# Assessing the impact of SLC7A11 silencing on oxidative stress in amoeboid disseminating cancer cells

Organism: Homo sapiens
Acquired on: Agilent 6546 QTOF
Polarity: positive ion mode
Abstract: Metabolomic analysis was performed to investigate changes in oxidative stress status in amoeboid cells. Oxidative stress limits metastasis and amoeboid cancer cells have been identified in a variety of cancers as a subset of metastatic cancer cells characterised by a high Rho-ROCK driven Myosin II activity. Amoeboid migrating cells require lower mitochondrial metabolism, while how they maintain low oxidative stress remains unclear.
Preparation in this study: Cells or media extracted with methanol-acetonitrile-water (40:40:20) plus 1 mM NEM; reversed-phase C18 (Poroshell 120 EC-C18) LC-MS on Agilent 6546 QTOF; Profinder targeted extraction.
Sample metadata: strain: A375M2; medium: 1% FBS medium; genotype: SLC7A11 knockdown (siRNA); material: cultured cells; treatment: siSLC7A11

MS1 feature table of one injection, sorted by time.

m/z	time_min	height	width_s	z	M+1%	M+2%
502.288	18.56	5.4e3	7	-	-	-
345.182	18.57	1.6e4	6	1	31	18
590.318	18.57	1.0e4	7	-	-	-
480.342	18.57	7.9e3	42	-	-	-
609.331	18.59	2.1e4	7	1	36	-
568.335	18.59	7.8e3	7	-	-	-
495.217	18.61	7.1e3	5	-	-	-
388.376	18.62	7.1e3	10	-	-	-
429.164	18.62	6.6e3	7	1	31	-
528.305	18.64	1.9e4	6	1	39	-
149.030	18.64	1.6e4	53	1	18	-
353.133	18.64	1.3e4	6	-	-	-
570.276	18.64	7.3e3	11	1	32	-
550.287	18.66	2.3e4	6	1	31	-
416.273	18.66	1.3e4	52	-	-	-
572.268	18.66	8.3e3	7	1	47	-
599.235	18.66	7.2e3	6	-	-	-
592.260	18.66	7.1e3	9	1	53	-
387.286	18.66	5.6e3	6	-	-	-
359.238	18.67	2.1e4	6	1	32	-
302.142	18.67	1.0e4	31	-	-	-
573.167	18.67	7.9e3	6	1	32	-
508.373	18.67	6.7e3	38	-	-	-
931.671	18.67	5.5e3	16	-	-	-
209.152	18.69	1.2e4	6	-	-	-
340.391	18.69	7.4e3	4	-	-	-
530.354	18.69	7.1e3	37	-	-	-
481.251	18.71	1.8e4	63	-	-	-
416.371	18.71	8.2e3	7	-	-	-
167.033	18.72	2.2e4	53	-	-	-
944.662	18.72	1.2e4	38	1	44	-
556.367	18.72	7.7e3	60	-	-	-
333.313	18.72	6.6e3	42	-	-	-
393.288	18.72	6.5e3	51	-	-	-
556.381	18.72	6.1e3	15	-	-	-
806.548	18.74	2.1e4	29	-	-	-
309.325	18.74	5.7e3	7	-	-	-
436.340	18.76	1.4e4	35	-	-	-
527.253	18.76	6.3e3	5	-	-	-
504.302	18.76	6.2e3	10	-	-	-
121.027	18.77	1.8e4	49	-	-	-
930.671	18.77	1.8e4	88	-	-	-
387.269	18.77	7.0e3	7	-	-	-
544.336	18.79	9.0e3	9	1	37	-
566.318	18.79	7.8e3	7	1	45	-
381.144	18.82	1.8e4	6	1	32	-
897.524	18.84	2.1e4	6	1	65	26
247.071	18.84	2.0e4	7	1	24	-
381.086	18.84	1.2e4	6	-	-	-
343.130	18.84	1.2e4	6	-	-	-
261.087	18.84	8.9e3	5	-	-	-
399.096	18.84	7.6e3	6	-	-	-
105.033	18.86	1.6e4	5	-	-	-
755.387	18.86	8.8e3	7	1	66	-
895.503	18.86	6.5e3	6	1	71	-
340.392	18.87	2.2e4	5	1	30	-
381.107	18.87	7.0e3	5	-	-	-
397.139	18.89	1.3e4	5	1	28	-
757.401	18.89	1.2e4	6	1	49	-
581.253	18.89	1.1e4	7	1	35	-
413.239	18.89	7.7e3	23	-	-	-
520.336	18.89	6.5e3	11	1	37	-
548.291	18.89	5.4e3	17	-	-	-
542.318	18.91	6.9e3	9	1	39	-
563.372	18.91	6.8e3	16	-	-	-
487.226	18.91	6.3e3	10	-	-	-
885.517	18.94	2.7e4	7	1	58	23
547.248	18.94	1.3e4	5	1	29	-
666.234	18.94	8.7e3	5	1	42	-
387.089	18.94	6.8e3	5	-	-	-
901.511	18.94	6.3e3	5	-	-	-
734.221	18.94	6.2e3	5	-	-	-
433.180	18.94	5.8e3	5	-	-	-
544.298	18.94	5.6e3	15	1	40	-
119.085	18.96	1.1e4	6	-	-	-
533.224	18.96	8.9e3	5	-	-	-
347.181	18.97	1.7e4	6	1	19	-
268.298	18.97	1.2e4	4	-	-	-
761.414	18.97	6.4e3	8	-	-	-
504.277	18.99	9.3e3	7	1	40	-
251.123	18.99	7.7e3	8	-	-	-
498.304	18.99	6.2e3	5	-	-	-
475.321	19.01	1.6e4	9	1	29	-
369.381	19.01	7.3e3	17	-	-	-
329.170	19.01	6.1e3	13	-	-	-
457.151	19.03	1.2e4	5	1	43	-
437.212	19.03	8.5e3	9	-	-	-
435.169	19.03	7.3e3	5	-	-	-
337.118	19.03	6.0e3	6	-	-	-
226.950	19.04	8.2e3	86	-	-	-
311.292	19.06	1.2e4	6	-	-	-
556.453	19.06	8.7e3	6	-	-	-
426.340	19.06	7.6e3	7	-	-	-
200.200	19.08	5.4e3	6	-	-	-
472.228	19.09	7.9e3	5	-	-	-
659.255	19.09	7.5e3	7	-	-	-
354.407	19.11	1.6e4	5	-	-	-
382.314	19.11	8.7e3	6	-	-	-
241.176	19.11	8.6e3	6	-	-	-
409.235	19.11	7.0e3	5	-	-	-
787.597	19.11	6.0e3	38	-	-	-
1055.814	19.11	5.5e3	11	-	-	-
509.225	19.13	1.2e4	6	1	29	-
255.191	19.13	8.1e3	7	-	-	-
539.316	19.13	7.6e3	7	1	40	-
513.339	19.13	6.4e3	19	-	-	-
321.261	19.13	5.8e3	6	-	-	-
1059.558	19.14	8.9e3	5	1	74	-
1103.525	19.14	8.5e3	5	1	69	-
428.371	19.14	6.7e3	12	-	-	-
1125.505	19.14	6.4e3	5	1	64	-
642.235	19.16	1.4e4	7	1	40	-
1081.543	19.16	1.2e4	5	1	67	-
710.222	19.16	9.6e3	7	1	34	-
691.260	19.16	6.5e3	5	-	-	-
324.193	19.16	5.5e3	4	-	-	-
351.176	19.18	2.2e4	8	1	23	-
596.331	19.18	1.4e4	8	1	38	18
611.243	19.18	6.4e3	5	-	-	-
713.328	19.18	5.5e3	15	1	50	-
618.312	19.19	1.8e4	8	1	37	-
439.227	19.19	1.6e4	14	1	23	-
232.111	19.19	6.1e3	6	-	-	-
592.334	19.21	7.1e3	9	1	41	-
465.243	19.24	1.1e4	5	1	29	-
319.222	19.28	1.8e4	9	1	23	-
497.219	19.28	1.2e4	5	1	39	-
1051.857	19.28	9.5e3	8	-	-	-
245.152	19.28	8.2e3	19	-	-	-
843.364	19.28	7.0e3	8	-	-	-
528.266	19.28	6.4e3	6	-	-	-
506.283	19.28	6.2e3	6	-	-	-
451.228	19.29	2.6e4	6	1	23	-
363.175	19.29	7.9e3	6	-	-	-
444.403	19.29	6.2e3	5	-	-	-
717.429	19.33	1.1e4	7	1	50	-
837.341	19.33	7.1e3	6	-	-	-
383.159	19.33	6.0e3	7	-	-	-
213.126	19.34	2.6e4	6	1	19	-
305.172	19.34	1.5e4	11	-	-	-
381.144	19.34	1.1e4	10	1	28	-
185.131	19.34	8.2e3	6	-	-	-
157.100	19.34	7.7e3	8	-	-	-
243.134	19.36	1.9e4	6	-	-	-
741.408	19.36	1.2e4	6	1	60	-
679.277	19.36	6.2e3	4	-	-	-
655.299	19.36	5.4e3	4	-	-	-
388.381	19.38	2.0e4	27	-	-	-
373.213	19.38	1.1e4	5	-	-	-
395.196	19.38	6.0e3	5	-	-	-
483.324	19.38	5.7e3	20	-	-	-
639.295	19.38	5.6e3	8	-	-	-
504.303	19.39	2.1e4	16	-	-	-
793.315	19.39	9.6e3	5	-	-	-
526.285	19.39	8.7e3	21	1	37	-
143.085	19.41	1.9e4	8	-	-	-
128.061	19.41	9.8e3	11	-	-	-
541.394	19.41	8.2e3	36	-	-	-
171.116	19.41	7.1e3	9	-	-	-
231.136	19.41	6.9e3	7	-	-	-
343.128	19.41	6.9e3	12	-	-	-
199.110	19.43	2.1e4	6	1	17	-
227.105	19.43	1.3e4	7	1	19	-
389.393	19.43	1.2e4	5	-	-	-
521.203	19.43	7.7e3	6	-	-	-
530.318	19.43	6.1e3	12	-	-	-
219.173	19.43	6.0e3	6	-	-	-
291.192	19.43	5.9e3	10	-	-	-
482.321	19.44	1.8e4	17	-	-	-
282.277	19.44	9.2e3	37	-	-	-
419.201	19.44	9.2e3	10	-	-	-
677.368	19.44	9.1e3	7	1	56	-
413.191	19.44	8.6e3	7	-	-	-
435.196	19.44	8.3e3	6	-	-	-
259.131	19.44	8.0e3	7	-	-	-
589.250	19.44	7.3e3	5	-	-	-
129.069	19.44	6.5e3	13	-	-	-
508.335	19.44	6.0e3	16	1	50	-
572.331	19.46	2.7e4	8	1	29	-
594.313	19.46	2.6e4	9	1	34	12
564.335	19.46	1.7e4	12	1	29	-
505.306	19.46	7.2e3	16	-	-	-
668.251	19.46	6.8e3	6	-	-	-
406.253	19.46	6.1e3	8	-	-	-
415.282	19.48	2.1e4	7	1	40	-
415.207	19.48	1.4e4	8	1	27	-
584.483	19.48	1.2e4	6	1	50	-
535.240	19.48	8.2e3	7	-	-	-
881.365	19.48	5.4e3	9	-	-	-
477.206	19.49	6.4e3	5	-	-	-
693.310	19.49	5.7e3	10	-	-	-
758.564	19.51	5.4e3	11	-	-	-
493.238	19.53	2.7e4	7	1	32	-
249.183	19.53	2.5e4	6	1	17	-
495.297	19.53	1.1e4	23	1	37	-
189.126	19.53	1.0e4	7	-	-	-
352.244	19.54	2.5e4	7	1	25	-
1051.855	19.54	1.1e4	13	-	-	-
562.317	19.54	7.2e3	7	-	-	-
686.433	19.54	5.5e3	28	-	-	-
